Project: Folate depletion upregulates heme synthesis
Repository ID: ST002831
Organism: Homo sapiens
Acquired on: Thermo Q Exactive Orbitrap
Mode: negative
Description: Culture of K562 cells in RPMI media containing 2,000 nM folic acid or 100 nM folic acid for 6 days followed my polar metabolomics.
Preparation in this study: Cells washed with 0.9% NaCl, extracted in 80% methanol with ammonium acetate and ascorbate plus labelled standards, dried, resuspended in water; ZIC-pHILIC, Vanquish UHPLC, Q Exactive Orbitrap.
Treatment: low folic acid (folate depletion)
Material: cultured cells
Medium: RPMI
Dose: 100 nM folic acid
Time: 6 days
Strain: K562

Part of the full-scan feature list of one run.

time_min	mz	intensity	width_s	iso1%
0.46	94.981	2.8e6	17	-
0.73	94.981	2.9e6	8	-
0.86	94.980	2.8e6	8	-
0.99	94.981	2.8e6	7	-
1.24	94.981	2.8e6	13	-
1.60	885.553	2.7e6	11	53
1.60	747.520	1.7e6	11	72
1.60	865.507	1.5e6	9	56
1.60	883.538	1.3e6	11	56
1.60	834.531	1.1e6	11	58
1.60	836.549	9.6e5	11	51
1.60	867.521	8.2e5	9	42
1.64	764.527	1.2e6	13	48
1.64	788.553	1.0e6	13	43
1.68	820.574	7.6e6	22	47
1.68	846.591	2.5e6	19	49
1.68	792.543	2.1e6	15	46
1.68	818.558	1.7e6	17	47
1.68	742.541	1.3e6	17	44
1.68	325.184	1.1e6	13	21
1.68	868.575	9.7e5	15	50
1.68	842.560	9.5e5	15	52
1.71	283.264	2.3e6	14	19
1.71	265.147	1.3e6	9	13
1.71	311.168	1.1e6	11	18
1.75	374.245	6.6e6	13	24
1.75	255.233	4.8e6	14	17
1.75	298.943	1.1e6	8	4
1.78	205.160	1.2e7	17	14
1.78	327.072	1.9e6	9	14
1.78	251.095	1.2e6	7	10
1.82	296.041	1.2e6	9	11
1.84	371.062	2.3e6	8	16
1.84	312.036	1.4e6	9	15
1.86	374.073	6.1e6	8	15
1.86	301.056	4.4e6	9	13
1.86	311.041	1.1e6	9	12
1.86	225.040	8.7e5	7	11
1.88	386.073	2.4e6	9	17
1.89	169.014	1.4e7	11	8
1.89	369.046	7.8e6	7	16
1.89	199.025	3.7e6	11	8
1.89	326.052	1.5e6	10	18
1.91	257.030	5.9e6	11	11
1.91	354.083	8.0e5	16	-
1.93	416.083	2.5e6	10	17
1.93	331.030	1.2e6	13	15
1.95	398.073	2.0e6	9	18
1.95	358.078	1.2e6	10	12
1.96	273.025	1.0e7	8	10
1.96	254.030	3.3e6	8	12
1.96	317.051	2.3e6	9	15
1.96	157.123	2.2e6	11	11
1.96	229.035	2.0e6	9	8
1.96	197.009	1.0e6	9	-
1.96	165.041	9.5e5	9	-
2.00	313.056	2.0e7	9	15
2.00	171.139	6.3e6	11	10
2.00	243.014	3.3e6	9	10
2.00	315.035	2.3e6	13	16
2.00	200.056	1.9e6	11	-
2.00	154.014	1.8e6	11	-
2.02	273.061	4.2e7	8	12
2.02	383.073	1.6e6	10	16
2.04	209.057	2.4e6	9	11
2.04	143.108	1.3e6	15	10
2.07	270.062	1.4e7	7	11
2.07	238.035	1.1e7	7	12
2.07	285.025	5.0e6	9	11
2.07	241.035	3.7e6	8	10
2.07	210.041	2.8e6	17	9
2.07	307.112	2.6e6	9	18
2.07	227.020	2.4e6	9	-
2.07	206.009	1.4e6	9	-
2.07	271.009	1.1e6	8	12
2.07	359.073	9.3e5	9	15
2.07	242.176	9.3e5	7	11
2.11	268.046	1.6e6	9	13
2.11	89.024	8.1e5	9	-
2.13	284.041	8.0e5	13	-
2.14	228.051	4.8e7	9	9
2.14	347.062	2.3e6	11	13
2.14	166.014	1.7e6	11	-
2.14	254.067	1.3e6	10	13
2.16	259.045	5.2e7	10	12
2.16	310.057	1.0e7	8	14
2.18	262.056	5.3e6	6	10
2.18	158.046	4.9e6	9	7
2.18	156.006	4.9e6	9	-
2.18	216.051	4.1e6	9	10
2.18	94.980	3.4e6	65	-
2.18	196.025	3.2e6	17	10
2.18	156.030	2.5e6	11	-
2.18	271.046	1.7e6	11	-
2.18	227.056	1.6e6	8	-
2.18	214.035	1.6e6	11	-
2.18	283.046	1.0e6	10	13
2.18	152.035	9.7e5	13	-
2.18	213.004	8.9e5	11	-
2.20	289.056	2.3e7	8	11
2.20	316.067	1.3e6	9	17
2.22	228.015	5.7e7	7	8
2.22	215.019	8.3e6	9	9
2.22	287.041	8.0e6	7	10
2.22	199.025	4.7e6	11	10
2.22	151.999	4.3e6	11	-
2.22	243.051	3.1e6	6	10
2.22	184.025	2.9e6	11	10
2.22	229.035	2.6e6	8	9
2.22	168.030	2.5e6	15	9
2.22	286.057	1.5e6	13	13
2.22	360.057	9.1e5	7	12
2.23	398.073	1.8e6	7	18
2.25	186.041	4.0e7	11	7
2.25	212.020	7.5e6	11	9
2.25	333.046	4.2e6	6	12
2.25	258.061	3.6e6	8	15
2.25	356.062	3.5e6	5	12
2.25	226.036	3.4e6	7	11
2.25	99.009	2.2e6	9	-
2.25	526.165	2.2e6	6	32
2.25	198.041	2.0e6	32	10
2.25	274.056	1.1e6	15	-
2.25	115.076	1.1e6	11	-
2.25	145.014	1.0e6	11	-
2.25	289.119	1.0e6	5	16
2.25	192.049	8.9e5	9	-
2.25	272.077	8.1e5	12	12
2.25	129.056	8.1e5	13	-
2.29	171.030	1.3e6	21	-
2.32	303.036	2.7e7	13	12
2.32	240.051	1.1e7	24	11
2.32	298.057	2.1e6	19	-
2.36	201.040	2.6e8	15	9
2.36	241.035	1.3e7	13	12
2.36	187.025	5.6e6	15	7
2.36	193.025	1.7e6	13	9
2.36	121.041	8.3e5	15	-
2.39	293.051	4.0e6	19	-
2.39	182.046	3.7e6	19	-
2.39	212.056	1.7e6	24	14
2.39	201.048	1.2e6	15	-
2.45	312.036	1.5e6	17	18
2.47	139.051	1.9e6	13	9
2.47	281.078	1.2e6	18	13
2.47	153.030	1.2e6	15	7
2.47	196.061	8.0e5	17	-
2.48	327.036	5.0e6	23	16
2.48	269.030	1.4e6	11	11
2.50	101.024	7.4e6	6	-
2.50	94.980	3.1e6	9	-
2.57	329.051	1.7e6	12	16
2.57	213.004	1.5e6	11	-
2.57	223.024	8.9e5	11	10
2.57	297.025	8.7e5	13	11
2.61	275.040	3.0e7	14	11
2.61	185.009	1.6e7	15	8
2.61	261.025	1.6e6	31	-
2.61	159.030	1.3e6	15	-
2.64	125.035	1.9e7	13	5
2.64	205.035	5.0e6	34	10
2.64	161.045	1.7e6	15	9
2.64	145.014	1.0e6	19	-
2.68	245.030	3.0e8	14	10
2.68	101.024	3.6e7	15	4
2.68	192.066	1.0e7	21	10
2.68	256.046	1.5e6	25	13
2.68	326.052	1.5e6	16	13
2.68	156.030	1.5e6	15	-
2.68	161.009	1.0e6	13	-
2.70	513.049	8.3e5	13	26
2.72	245.047	8.4e5	13	-
2.75	214.035	6.2e6	17	10
2.75	170.046	2.6e6	15	8
2.75	244.046	2.1e6	19	-
2.75	245.020	1.2e6	15	-
2.79	229.035	1.0e7	14	10
2.79	94.980	3.5e6	19	-
2.79	272.041	9.9e5	28	14
2.81	254.067	3.1e6	18	12
2.82	257.066	8.1e6	13	12
2.82	243.051	2.4e6	14	10
2.82	225.040	2.1e6	14	13
2.82	157.061	8.9e5	15	-
2.84	255.051	4.6e6	14	-
2.86	105.019	1.8e7	9	3
2.86	213.040	2.5e6	13	9
2.86	98.001	1.1e6	19	-
2.86	181.014	9.2e5	13	-
2.86	211.025	9.2e5	13	-
2.86	224.020	8.6e5	12	14
2.89	190.036	3.7e6	17	11
2.93	114.020	4.4e6	17	5
2.93	128.035	1.6e6	17	-
2.93	98.996	1.6e6	15	-
2.97	157.014	1.0e9	9	7
2.97	172.025	1.4e7	15	6
2.97	96.009	2.9e6	15	-
3.00	273.025	2.1e7	18	11
3.00	291.035	6.5e6	19	12
